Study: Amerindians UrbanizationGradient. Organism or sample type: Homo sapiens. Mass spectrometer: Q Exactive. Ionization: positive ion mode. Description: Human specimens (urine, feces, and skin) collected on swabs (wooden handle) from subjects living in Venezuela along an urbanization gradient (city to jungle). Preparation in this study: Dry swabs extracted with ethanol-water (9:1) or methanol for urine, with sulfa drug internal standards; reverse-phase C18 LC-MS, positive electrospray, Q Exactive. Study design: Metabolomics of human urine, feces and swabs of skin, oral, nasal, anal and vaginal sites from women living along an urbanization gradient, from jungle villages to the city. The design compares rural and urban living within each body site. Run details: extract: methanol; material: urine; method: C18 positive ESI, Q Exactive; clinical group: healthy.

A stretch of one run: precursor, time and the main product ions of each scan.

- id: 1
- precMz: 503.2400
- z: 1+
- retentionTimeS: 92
m/z=130.050, I=3
m/z=160.076, I=3
m/z=309.160, I=7
m/z=327.170, I=20
m/z=327.207, I=100
m/z=328.210, I=10
m/z=503.237, I=38

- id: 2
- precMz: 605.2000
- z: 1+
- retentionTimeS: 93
m/z=130.050, I=6
m/z=164.071, I=100
m/z=165.053, I=31
m/z=165.074, I=15
m/z=270.074, I=2
m/z=287.100, I=26
m/z=340.104, I=18
m/z=341.083, I=24
m/z=341.183, I=3

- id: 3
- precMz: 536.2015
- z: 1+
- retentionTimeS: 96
m/z=84.045, I=3
m/z=123.053, I=5
m/z=129.066, I=4
m/z=130.050, I=24
m/z=136.076, I=3
m/z=147.077, I=3
m/z=151.076, I=36
m/z=152.032, I=3
m/z=248.092, I=2
m/z=265.118, I=8
m/z=270.074, I=9
m/z=272.093, I=9
m/z=287.100, I=100
m/z=288.103, I=4

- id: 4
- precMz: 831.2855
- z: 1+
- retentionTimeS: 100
m/z=142.018, I=5
m/z=160.028, I=8
m/z=192.033, I=7
m/z=206.049, I=7
m/z=227.070, I=3
m/z=259.075, I=100
m/z=260.059, I=4
m/z=260.080, I=3
m/z=277.086, I=70
m/z=344.129, I=18
m/z=395.129, I=4
m/z=479.197, I=6
m/z=523.187, I=5
m/z=567.177, I=27

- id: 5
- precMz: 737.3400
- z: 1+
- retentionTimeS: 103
m/z=297.196, I=83
m/z=298.199, I=7
m/z=473.229, I=100
m/z=474.232, I=11

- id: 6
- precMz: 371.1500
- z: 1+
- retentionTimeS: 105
m/z=85.029, I=3
m/z=149.108, I=21
m/z=177.102, I=39
m/z=194.054, I=3
m/z=194.081, I=6
m/z=195.113, I=100
m/z=196.097, I=2
m/z=196.116, I=5
m/z=196.134, I=3
m/z=309.195, I=3
m/z=325.154, I=6
m/z=325.191, I=4
m/z=353.186, I=4
m/z=371.154, I=8

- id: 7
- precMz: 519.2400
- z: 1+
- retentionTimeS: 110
m/z=85.029, I=2
m/z=116.071, I=4
m/z=158.097, I=3
m/z=174.092, I=14
m/z=175.079, I=2
m/z=190.086, I=3
m/z=231.113, I=4
m/z=311.175, I=3
m/z=325.191, I=37
m/z=326.193, I=3
m/z=343.170, I=4
m/z=343.202, I=100
m/z=344.205, I=7
m/z=519.234, I=98

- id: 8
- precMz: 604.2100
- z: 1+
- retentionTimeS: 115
m/z=122.097, I=3
m/z=327.153, I=3
m/z=329.168, I=20
m/z=416.201, I=100
m/z=417.204, I=10

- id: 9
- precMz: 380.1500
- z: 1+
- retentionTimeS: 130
m/z=122.097, I=2
m/z=123.081, I=3
m/z=151.075, I=3
m/z=297.196, I=100
m/z=298.199, I=51
m/z=299.202, I=52
m/z=300.205, I=8
m/z=380.155, I=23

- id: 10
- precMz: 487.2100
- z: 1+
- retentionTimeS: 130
m/z=108.081, I=3
m/z=144.081, I=27
m/z=168.102, I=7
m/z=180.102, I=3
m/z=282.149, I=3
m/z=293.165, I=16
m/z=294.145, I=3
m/z=297.196, I=2
m/z=311.175, I=100
m/z=312.178, I=6
m/z=487.208, I=25

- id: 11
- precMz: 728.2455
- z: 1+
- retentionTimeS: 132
m/z=297.196, I=97
m/z=298.199, I=10
m/z=377.154, I=100
m/z=378.157, I=10

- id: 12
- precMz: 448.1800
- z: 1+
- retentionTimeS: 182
m/z=107.086, I=3
m/z=135.081, I=6
m/z=137.060, I=3
m/z=147.117, I=4
m/z=177.091, I=5
m/z=191.107, I=6
m/z=195.102, I=100
m/z=196.105, I=4
m/z=219.138, I=3
m/z=235.170, I=2
m/z=237.112, I=60
m/z=237.146, I=3
m/z=238.116, I=4
m/z=255.123, I=20

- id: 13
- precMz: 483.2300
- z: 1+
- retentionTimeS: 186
m/z=99.044, I=2
m/z=122.097, I=21
m/z=126.091, I=4
m/z=131.070, I=2
m/z=164.107, I=12
m/z=182.118, I=100
m/z=183.121, I=4
m/z=247.181, I=25
m/z=289.191, I=5
m/z=307.201, I=44
m/z=308.205, I=3

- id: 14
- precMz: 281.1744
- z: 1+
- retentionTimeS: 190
m/z=81.070, I=72
m/z=93.070, I=85
m/z=95.086, I=68
m/z=105.070, I=69
m/z=107.086, I=66
m/z=119.086, I=73
m/z=133.101, I=85
m/z=145.101, I=58
m/z=159.117, I=56
m/z=167.071, I=81
m/z=185.133, I=56
m/z=199.148, I=56
m/z=245.154, I=86
m/z=263.164, I=100

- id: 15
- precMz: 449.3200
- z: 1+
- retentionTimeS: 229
m/z=76.040, I=86
m/z=81.070, I=65
m/z=95.086, I=87
m/z=107.086, I=61
m/z=109.101, I=81
m/z=135.117, I=51
m/z=145.101, I=77
m/z=147.117, I=59
m/z=159.117, I=71
m/z=221.154, I=59
m/z=337.253, I=88
m/z=395.295, I=100
m/z=412.285, I=77
m/z=413.295, I=59

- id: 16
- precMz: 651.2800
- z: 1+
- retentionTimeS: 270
m/z=180.102, I=45
m/z=252.032, I=4
m/z=321.127, I=2
m/z=329.095, I=3
m/z=333.125, I=12
m/z=347.106, I=18
m/z=359.106, I=17
m/z=365.116, I=100
m/z=366.119, I=10
m/z=377.115, I=6
m/z=388.135, I=2
m/z=401.112, I=3
m/z=472.187, I=12
m/z=651.283, I=27

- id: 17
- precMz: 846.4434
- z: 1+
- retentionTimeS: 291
m/z=69.034, I=4
m/z=107.086, I=4
m/z=119.086, I=100
m/z=120.089, I=3
m/z=129.055, I=3
m/z=135.081, I=29
m/z=147.065, I=3
m/z=281.138, I=4
m/z=415.212, I=12

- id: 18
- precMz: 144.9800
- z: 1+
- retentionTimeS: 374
m/z=62.930, I=18
m/z=103.956, I=11
m/z=121.966, I=100
m/z=144.982, I=6

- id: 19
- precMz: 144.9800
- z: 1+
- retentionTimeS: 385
m/z=62.930, I=16
m/z=103.956, I=11
m/z=121.966, I=100
m/z=144.982, I=6

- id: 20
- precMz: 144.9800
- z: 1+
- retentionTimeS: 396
m/z=62.930, I=18
m/z=103.956, I=12
m/z=121.966, I=100
m/z=144.982, I=6

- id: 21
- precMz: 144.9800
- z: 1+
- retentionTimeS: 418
m/z=62.930, I=18
m/z=103.956, I=11
m/z=121.966, I=100
m/z=144.982, I=6

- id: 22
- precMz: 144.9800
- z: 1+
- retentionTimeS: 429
m/z=62.930, I=19
m/z=103.956, I=12
m/z=121.966, I=100
m/z=144.982, I=6

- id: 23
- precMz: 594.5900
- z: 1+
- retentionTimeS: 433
m/z=59.061, I=7
m/z=142.939, I=9
m/z=236.237, I=17
m/z=252.269, I=8
m/z=254.247, I=3
m/z=264.269, I=69
m/z=282.279, I=10
m/z=292.299, I=9
m/z=309.326, I=31
m/z=310.309, I=100
m/z=311.313, I=37
m/z=327.337, I=16
m/z=328.340, I=6
m/z=576.569, I=3

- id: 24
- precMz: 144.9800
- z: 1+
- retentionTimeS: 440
m/z=62.930, I=18
m/z=103.956, I=12
m/z=121.966, I=100
m/z=144.982, I=6

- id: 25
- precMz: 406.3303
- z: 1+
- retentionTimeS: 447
m/z=55.066, I=3
m/z=64.978, I=7
m/z=90.977, I=18
m/z=123.166, I=4
m/z=154.998, I=5
m/z=188.984, I=4
m/z=224.031, I=7
m/z=360.324, I=100
m/z=361.327, I=9
m/z=361.792, I=5
m/z=394.767, I=5
m/z=406.329, I=96

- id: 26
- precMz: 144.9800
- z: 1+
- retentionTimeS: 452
m/z=62.930, I=17
m/z=103.956, I=11
m/z=121.966, I=100
m/z=144.982, I=6

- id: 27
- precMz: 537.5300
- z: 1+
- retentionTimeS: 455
m/z=281.295, I=32
m/z=282.279, I=100
m/z=283.282, I=11
m/z=299.305, I=25
m/z=300.310, I=3
m/z=537.538, I=8

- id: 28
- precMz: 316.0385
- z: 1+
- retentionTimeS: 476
m/z=101.964, I=9
m/z=105.034, I=73
m/z=134.060, I=7
m/z=150.984, I=10
m/z=208.006, I=68
m/z=209.985, I=35
m/z=221.985, I=22
m/z=226.016, I=6
m/z=227.996, I=20
m/z=231.022, I=100
m/z=232.024, I=9
m/z=238.987, I=7
m/z=239.995, I=8
m/z=270.905, I=6

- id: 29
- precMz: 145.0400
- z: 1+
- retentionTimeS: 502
m/z=55.055, I=4
m/z=56.965, I=5
m/z=62.930, I=4
m/z=84.960, I=100
m/z=85.963, I=3
m/z=97.008, I=3
m/z=100.112, I=4
m/z=102.970, I=26
m/z=103.956, I=4
m/z=118.065, I=4
m/z=120.981, I=12
m/z=121.966, I=24
m/z=122.019, I=42
m/z=126.972, I=4
